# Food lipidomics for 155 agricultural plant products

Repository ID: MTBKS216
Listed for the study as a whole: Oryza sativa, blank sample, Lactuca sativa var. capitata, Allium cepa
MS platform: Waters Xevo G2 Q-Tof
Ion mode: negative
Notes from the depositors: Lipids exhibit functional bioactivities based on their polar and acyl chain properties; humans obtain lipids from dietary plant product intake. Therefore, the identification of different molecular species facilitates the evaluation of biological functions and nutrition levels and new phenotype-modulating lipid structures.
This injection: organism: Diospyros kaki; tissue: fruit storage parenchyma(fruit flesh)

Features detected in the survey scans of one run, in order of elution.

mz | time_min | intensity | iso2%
159.977 | 5.60 | 3.7e2 | -
890.681 | 5.60 | 2.0e2 | -
902.684 | 5.61 | 4.0e2 | -
320.718 | 5.61 | 3.2e2 | -
144.923 | 5.61 | 3.0e2 | -
670.458 | 5.61 | 1.3e2 | -
134.031 | 5.61 | 2.0e2 | -
731.634 | 5.61 | 1.5e2 | -
137.009 | 5.62 | 2.7e2 | -
146.966 | 5.62 | 2.7e2 | -
195.809 | 5.62 | 3.5e2 | -
889.689 | 5.62 | 2.8e2 | -
221.850 | 5.62 | 1.6e2 | -
322.711 | 5.63 | 4.1e2 | -
671.473 | 5.63 | 1.4e2 | -
197.808 | 5.63 | 3.9e2 | -
1048.746 | 5.63 | 1.4e2 | -
1047.703 | 5.64 | 1.6e2 | -
146.882 | 5.64 | 1.5e2 | -
654.584 | 5.64 | 3.8e2 | -
671.462 | 5.64 | 3.5e2 | -
798.582 | 5.64 | 2.6e2 | -
863.659 | 5.64 | 1.9e2 | -
188.857 | 5.65 | 1.4e2 | -
731.623 | 5.65 | 1.8e2 | -
322.718 | 5.66 | 2.6e2 | -
655.579 | 5.66 | 2.3e2 | -
324.716 | 5.66 | 2.3e2 | -
101.933 | 5.66 | 2.2e2 | -
1055.730 | 5.66 | 2.5e2 | -
903.668 | 5.66 | 2.3e2 | -
788.606 | 5.66 | 1.7e2 | -
925.682 | 5.66 | 1.0e2 | -
976.726 | 5.67 | 1.6e2 | -
1047.720 | 5.67 | 3.9e2 | -
148.053 | 5.68 | 1.7e2 | -
257.822 | 5.68 | 1.5e2 | -
134.895 | 5.68 | 4.5e2 | -
637.585 | 5.68 | 4.2e2 | -
195.812 | 5.68 | 3.9e2 | -
299.202 | 5.68 | 3.6e2 | -
115.002 | 5.68 | 2.1e2 | -
123.055 | 5.68 | 1.4e2 | -
691.438 | 5.68 | 1.1e2 | -
200.858 | 5.69 | 2.0e2 | -
842.593 | 5.69 | 1.7e2 | -
899.627 | 5.69 | 3.6e2 | -
1054.715 | 5.69 | 3.5e2 | -
221.841 | 5.69 | 3.5e2 | -
106.040 | 5.69 | 2.3e2 | -
844.611 | 5.69 | 1.9e2 | -
714.627 | 5.69 | 1.3e2 | -
665.550 | 5.70 | 2.6e2 | -
199.803 | 5.70 | 1.9e2 | -
671.460 | 5.70 | 2.5e2 | -
1080.740 | 5.71 | 3.4e2 | -
102.935 | 5.71 | 2.0e2 | -
976.745 | 5.71 | 3.6e2 | -
696.464 | 5.71 | 2.1e2 | -
856.625 | 5.71 | 9.6e1 | -
142.880 | 5.71 | 3.7e2 | -
842.612 | 5.71 | 2.5e2 | -
855.639 | 5.71 | 2.3e2 | -
873.626 | 5.72 | 3.6e2 | -
681.619 | 5.72 | 2.7e2 | -
146.965 | 5.72 | 2.2e2 | -
101.930 | 5.72 | 1.9e2 | -
699.486 | 5.72 | 1.5e2 | -
243.898 | 5.72 | 1.4e2 | -
116.926 | 5.72 | 2.4e2 | -
144.924 | 5.73 | 1.3e2 | -
844.604 | 5.73 | 1.7e2 | -
737.588 | 5.73 | 1.3e2 | -
320.714 | 5.74 | 3.1e2 | -
148.057 | 5.74 | 1.5e2 | -
133.016 | 5.74 | 2.3e2 | -
324.714 | 5.75 | 1.4e2 | -
318.714 | 5.75 | 1.0e2 | -
195.812 | 5.76 | 4.7e2 | -
826.630 | 5.76 | 4.1e2 | -
968.681 | 5.76 | 4.0e2 | -
107.025 | 5.76 | 3.0e2 | -
696.456 | 5.76 | 1.7e2 | -
134.896 | 5.76 | 1.5e2 | -
219.850 | 5.77 | 4.7e2 | -
121.041 | 5.77 | 2.8e2 | -
182.835 | 5.77 | 1.5e2 | -
1002.742 | 5.77 | 1.6e2 | -
693.582 | 5.77 | 1.5e2 | -
691.438 | 5.78 | 2.0e2 | -
1050.544 | 5.78 | 1.9e2 | -
955.723 | 5.78 | 1.4e2 | -
146.970 | 5.78 | 3.7e2 | -
918.726 | 5.78 | 3.2e2 | -
101.932 | 5.78 | 2.5e2 | -
106.039 | 5.78 | 1.9e2 | -
984.699 | 5.78 | 1.8e2 | -
968.665 | 5.79 | 4.1e2 | -
133.039 | 5.79 | 2.5e2 | -
116.929 | 5.79 | 2.3e2 | -
670.464 | 5.79 | 2.1e2 | -
146.966 | 5.79 | 2.0e2 | -
146.876 | 5.79 | 1.6e2 | -
695.464 | 5.80 | 3.6e2 | -
909.685 | 5.80 | 2.5e2 | -
423.428 | 5.80 | 1.6e2 | -
299.201 | 5.80 | 3.6e2 | -
133.011 | 5.80 | 1.7e2 | -
859.676 | 5.80 | 1.7e2 | -
935.705 | 5.80 | 1.7e2 | -
848.626 | 5.80 | 1.8e2 | -
910.599 | 5.81 | 9.9e1 | -
874.635 | 5.81 | 4.0e2 | -
847.622 | 5.82 | 4.2e2 | -
221.844 | 5.82 | 2.3e2 | -
849.614 | 5.82 | 2.2e2 | -
200.861 | 5.83 | 3.6e2 | -
917.713 | 5.83 | 4.1e2 | -
669.451 | 5.84 | 2.4e2 | -
830.585 | 5.84 | 2.3e2 | -
299.198 | 5.84 | 4.5e2 | -
898.565 | 5.84 | 2.7e2 | -
320.709 | 5.84 | 2.3e2 | -
255.826 | 5.84 | 1.8e2 | -
139.004 | 5.85 | 2.5e2 | -
693.445 | 5.85 | 1.8e2 | -
849.633 | 5.85 | 2.1e2 | -
900.538 | 5.85 | 1.8e2 | -
146.879 | 5.85 | 1.4e2 | -
695.468 | 5.86 | 2.6e2 | -
848.633 | 5.86 | 2.2e2 | -
134.892 | 5.86 | 2.1e2 | -
729.639 | 5.87 | 2.4e2 | -
842.620 | 5.87 | 4.2e2 | -
144.879 | 5.87 | 3.1e2 | -
920.555 | 5.87 | 1.2e2 | -
858.667 | 5.88 | 4.3e2 | -
1056.759 | 5.88 | 4.1e2 | -
320.715 | 5.88 | 3.6e2 | -
159.977 | 5.88 | 2.1e2 | -
900.702 | 5.88 | 1.6e2 | -
859.658 | 5.89 | 1.7e2 | -
142.883 | 5.89 | 3.6e2 | -
699.510 | 5.89 | 3.6e2 | -
719.617 | 5.89 | 1.8e2 | -
197.810 | 5.90 | 4.1e2 | -
430.627 | 5.90 | 1.0e2 | -
148.049 | 5.90 | 2.3e2 | -
669.460 | 5.90 | 3.1e2 | -
322.716 | 5.91 | 4.6e2 | -
730.627 | 5.91 | 2.5e2 | -
322.712 | 5.91 | 2.8e2 | -
115.921 | 5.91 | 1.4e2 | -
697.467 | 5.92 | 3.5e2 | -
671.460 | 5.92 | 2.8e2 | -
729.641 | 5.92 | 1.7e2 | -
844.589 | 5.92 | 1.4e2 | -
257.824 | 5.92 | 1.2e2 | -
121.042 | 5.92 | 1.0e2 | -
146.962 | 5.92 | 2.3e2 | -
742.653 | 5.92 | 1.3e2 | -
873.662 | 5.92 | 1.0e2 | -
195.809 | 5.93 | 3.1e2 | -
854.620 | 5.93 | 2.0e2 | -
318.720 | 5.93 | 3.4e2 | -
320.717 | 5.93 | 3.1e2 | -
199.808 | 5.93 | 2.7e2 | -
701.614 | 5.93 | 2.0e2 | -
133.012 | 5.93 | 1.5e2 | -
711.632 | 5.93 | 2.0e2 | -
134.898 | 5.93 | 1.6e2 | -
672.462 | 5.93 | 1.4e2 | -
200.862 | 5.93 | 1.2e2 | -
255.822 | 5.94 | 2.9e2 | -
122.033 | 5.94 | 1.2e2 | -
144.881 | 5.94 | 3.5e2 | -
732.603 | 5.94 | 2.5e2 | -
727.626 | 5.95 | 4.2e2 | -
696.458 | 5.95 | 1.8e2 | -
875.639 | 5.95 | 1.2e2 | -
159.977 | 5.95 | 2.7e2 | -
901.657 | 5.95 | 2.0e2 | -
101.937 | 5.95 | 1.8e2 | -
670.464 | 5.96 | 2.8e2 | -
134.894 | 5.96 | 1.4e2 | -
728.615 | 5.96 | 2.9e2 | -
146.966 | 5.96 | 2.1e2 | -
144.926 | 5.97 | 1.7e2 | -
102.933 | 5.97 | 1.5e2 | -
142.879 | 5.97 | 1.3e2 | -
221.844 | 5.98 | 3.8e2 | -
243.897 | 5.98 | 2.5e2 | -
136.049 | 5.98 | 1.9e2 | -
130.041 | 5.98 | 1.2e2 | -
197.808 | 5.99 | 3.8e2 | -
672.473 | 5.99 | 1.3e2 | -
106.039 | 5.99 | 1.2e2 | -
142.885 | 6.00 | 2.0e2 | -
693.453 | 6.00 | 1.0e2 | -
123.058 | 6.00 | 1.5e2 | -
299.201 | 6.01 | 2.9e2 | -
885.683 | 6.01 | 2.6e2 | -
875.636 | 6.01 | 2.3e2 | -
261.898 | 6.01 | 2.0e2 | -
873.618 | 6.01 | 4.0e2 | -
146.963 | 6.01 | 2.0e2 | -
116.929 | 6.01 | 1.7e2 | -
322.715 | 6.02 | 3.7e2 | -
101.933 | 6.02 | 3.5e2 | -
115.002 | 6.02 | 3.0e2 | -
197.807 | 6.02 | 2.6e2 | -
699.486 | 6.02 | 1.5e2 | -
303.936 | 6.02 | 2.8e2 | -
874.633 | 6.02 | 2.0e2 | -
672.449 | 6.02 | 1.1e2 | -
670.441 | 6.03 | 2.0e2 | -
697.480 | 6.03 | 2.1e2 | -
257.820 | 6.03 | 1.8e2 | -
255.818 | 6.03 | 1.4e2 | -
195.810 | 6.03 | 2.6e2 | -
121.041 | 6.03 | 1.4e2 | -
119.029 | 6.03 | 9.9e1 | -
320.719 | 6.04 | 3.3e2 | -
133.013 | 6.04 | 2.7e2 | -
847.629 | 6.04 | 2.5e2 | -
159.978 | 6.05 | 3.4e2 | -
123.057 | 6.07 | 1.9e2 | -
693.440 | 6.07 | 1.7e2 | -
134.894 | 6.07 | 2.6e2 | -
847.619 | 6.07 | 2.5e2 | -
559.466 | 6.08 | 2.4e2 | -
137.006 | 6.08 | 1.4e2 | -
142.887 | 6.08 | 2.8e2 | -
115.004 | 6.08 | 1.1e2 | -
137.029 | 6.08 | 1.0e2 | -
263.888 | 6.09 | 1.9e2 | -
900.670 | 6.09 | 2.2e2 | -
136.050 | 6.09 | 1.4e2 | -
133.010 | 6.09 | 1.3e2 | -
859.676 | 6.09 | 1.2e2 | -
815.639 | 6.10 | 4.6e2 | -
101.935 | 6.10 | 1.1e2 | -
195.809 | 6.11 | 4.4e2 | -
697.476 | 6.11 | 3.3e2 | -
107.022 | 6.11 | 1.1e2 | -
324.712 | 6.12 | 4.2e2 | -
142.882 | 6.12 | 2.8e2 | -
873.639 | 6.12 | 2.7e2 | -
858.665 | 6.12 | 1.2e2 | -
299.197 | 6.12 | 4.4e2 | -
702.623 | 6.12 | 3.2e2 | -
673.466 | 6.12 | 1.3e2 | -
146.966 | 6.13 | 3.1e2 | -
133.016 | 6.13 | 1.6e2 | -
121.038 | 6.13 | 3.0e2 | -
144.921 | 6.14 | 3.3e2 | -
101.932 | 6.14 | 3.2e2 | -
712.647 | 6.14 | 2.1e2 | -
115.922 | 6.14 | 1.6e2 | -
121.043 | 6.14 | 2.4e2 | -
876.664 | 6.15 | 2.9e2 | -
732.630 | 6.15 | 1.1e2 | -
101.936 | 6.15 | 3.5e2 | -
257.815 | 6.15 | 1.6e2 | -
133.040 | 6.15 | 1.6e2 | -
130.042 | 6.15 | 1.1e2 | -
320.718 | 6.16 | 3.9e2 | -
1003.745 | 6.16 | 4.0e2 | -
888.647 | 6.16 | 1.1e2 | -
137.010 | 6.16 | 1.1e2 | -
197.810 | 6.17 | 4.3e2 | -
1057.750 | 6.17 | 1.6e2 | -
873.694 | 6.17 | 1.3e2 | -
182.833 | 6.17 | 3.3e2 | -
163.026 | 6.17 | 2.7e2 | -
257.821 | 6.17 | 2.3e2 | -
318.716 | 6.18 | 1.8e2 | -
670.458 | 6.18 | 1.1e2 | -
1029.749 | 6.18 | 4.4e2 | -
106.038 | 6.18 | 1.9e2 | -
1004.749 | 6.19 | 4.7e2 | -
263.887 | 6.19 | 1.8e2 | -
146.965 | 6.19 | 1.5e2 | -
697.472 | 6.19 | 1.2e2 | -
255.818 | 6.19 | 3.1e2 | -
199.807 | 6.19 | 2.2e2 | -
741.632 | 6.19 | 1.4e2 | -
197.806 | 6.20 | 4.6e2 | -
814.618 | 6.20 | 3.9e2 | -
322.716 | 6.20 | 3.3e2 | -
148.050 | 6.20 | 1.4e2 | -
187.941 | 6.20 | 1.4e2 | -
671.466 | 6.20 | 2.9e2 | -
724.647 | 6.20 | 2.8e2 | -
852.639 | 6.20 | 2.2e2 | -
131.037 | 6.20 | 1.2e2 | -
124.056 | 6.21 | 2.0e2 | -
257.815 | 6.21 | 1.3e2 | -
862.661 | 6.22 | 3.7e2 | -
116.929 | 6.22 | 2.0e2 | -
101.933 | 6.23 | 3.0e2 | -
115.919 | 6.23 | 1.7e2 | -
167.879 | 6.23 | 1.6e2 | -
485.289 | 6.23 | 1.4e2 | -
899.699 | 6.23 | 4.3e2 | -
159.985 | 6.23 | 2.5e2 | -
106.043 | 6.23 | 1.6e2 | -
162.897 | 6.23 | 2.2e2 | -
852.639 | 6.23 | 1.8e2 | -
255.823 | 6.23 | 1.1e2 | -
195.813 | 6.24 | 4.1e2 | -
904.678 | 6.24 | 2.5e2 | -
1031.766 | 6.24 | 2.5e2 | -
182.839 | 6.25 | 1.8e2 | -
324.711 | 6.25 | 1.6e2 | -
142.882 | 6.25 | 2.6e2 | -
691.425 | 6.25 | 1.5e2 | -
124.050 | 6.26 | 1.5e2 | -
102.934 | 6.26 | 1.3e2 | -
878.643 | 6.27 | 4.1e2 | -
144.882 | 6.27 | 2.7e2 | -
1055.788 | 6.28 | 1.5e2 | -
127.049 | 6.28 | 1.0e2 | -
144.924 | 6.29 | 2.7e2 | -
137.009 | 6.29 | 2.8e2 | -
669.457 | 6.29 | 2.4e2 | -
699.493 | 6.29 | 1.4e2 | -
263.889 | 6.29 | 3.7e2 | -
199.800 | 6.30 | 2.5e2 | -
318.719 | 6.30 | 1.2e2 | -
133.016 | 6.30 | 2.1e2 | -
904.684 | 6.30 | 1.6e2 | -
672.467 | 6.30 | 1.3e2 | -
146.963 | 6.31 | 2.2e2 | -
979.754 | 6.31 | 2.0e2 | -
831.656 | 6.31 | 1.5e2 | -
195.811 | 6.31 | 4.2e2 | -
669.448 | 6.31 | 3.2e2 | -
451.451 | 6.31 | 3.3e2 | -
671.469 | 6.31 | 3.2e2 | -
852.653 | 6.31 | 1.2e2 | -
899.713 | 6.32 | 9.8e1 | -
669.433 | 6.32 | 1.3e2 | -
299.202 | 6.33 | 4.0e2 | -
324.715 | 6.33 | 1.6e2 | -
980.756 | 6.33 | 2.0e2 | -
257.813 | 6.33 | 1.2e2 | -
255.820 | 6.34 | 2.6e2 | -
257.821 | 6.34 | 1.1e2 | -
670.428 | 6.34 | 1.8e2 | -
138.021 | 6.34 | 1.2e2 | -
671.464 | 6.34 | 4.0e2 | -
127.049 | 6.34 | 3.0e2 | -
133.013 | 6.35 | 3.2e2 | -
116.928 | 6.36 | 2.7e2 | -
926.616 | 6.36 | 1.4e2 | -
106.040 | 6.36 | 1.5e2 | -
452.457 | 6.36 | 1.3e2 | -
144.925 | 6.37 | 3.2e2 | -
243.896 | 6.37 | 4.1e2 | -
830.644 | 6.37 | 2.6e2 | -
107.024 | 6.37 | 2.5e2 | -
137.009 | 6.37 | 1.4e2 | -
896.670 | 6.37 | 1.3e2 | -
451.462 | 6.38 | 2.1e2 | -
913.636 | 6.38 | 1.9e2 | -
261.896 | 6.39 | 2.8e2 | -
123.056 | 6.39 | 2.6e2 | -
146.879 | 6.39 | 1.4e2 | -
699.493 | 6.40 | 2.2e2 | -
913.621 | 6.40 | 2.2e2 | -
107.026 | 6.40 | 1.8e2 | -
187.941 | 6.40 | 1.7e2 | -
199.807 | 6.40 | 1.0e2 | -
874.692 | 6.40 | 1.0e2 | -
159.976 | 6.42 | 3.4e2 | -
142.881 | 6.42 | 2.6e2 | -
115.002 | 6.42 | 1.8e2 | -
738.655 | 6.42 | 1.4e2 | -
148.050 | 6.42 | 9.9e1 | -
133.014 | 6.43 | 2.1e2 | -
1006.771 | 6.43 | 4.3e2 | -
139.008 | 6.43 | 2.3e2 | -
174.955 | 6.43 | 1.0e2 | -
123.053 | 6.44 | 1.7e2 | -
144.883 | 6.45 | 4.3e2 | -
116.929 | 6.45 | 1.5e2 | -
146.966 | 6.45 | 1.6e2 | -
121.037 | 6.46 | 2.0e2 | -
101.932 | 6.46 | 2.4e2 | -
136.051 | 6.46 | 2.2e2 | -
134.036 | 6.46 | 2.1e2 | -
1031.776 | 6.46 | 3.0e2 | -
322.720 | 6.46 | 2.9e2 | -
219.846 | 6.47 | 4.4e2 | -
182.840 | 6.47 | 1.8e2 | -
1033.763 | 6.47 | 1.9e2 | -
120.056 | 6.47 | 1.6e2 | -
138.024 | 6.47 | 1.2e2 | -
318.720 | 6.48 | 2.2e2 | -
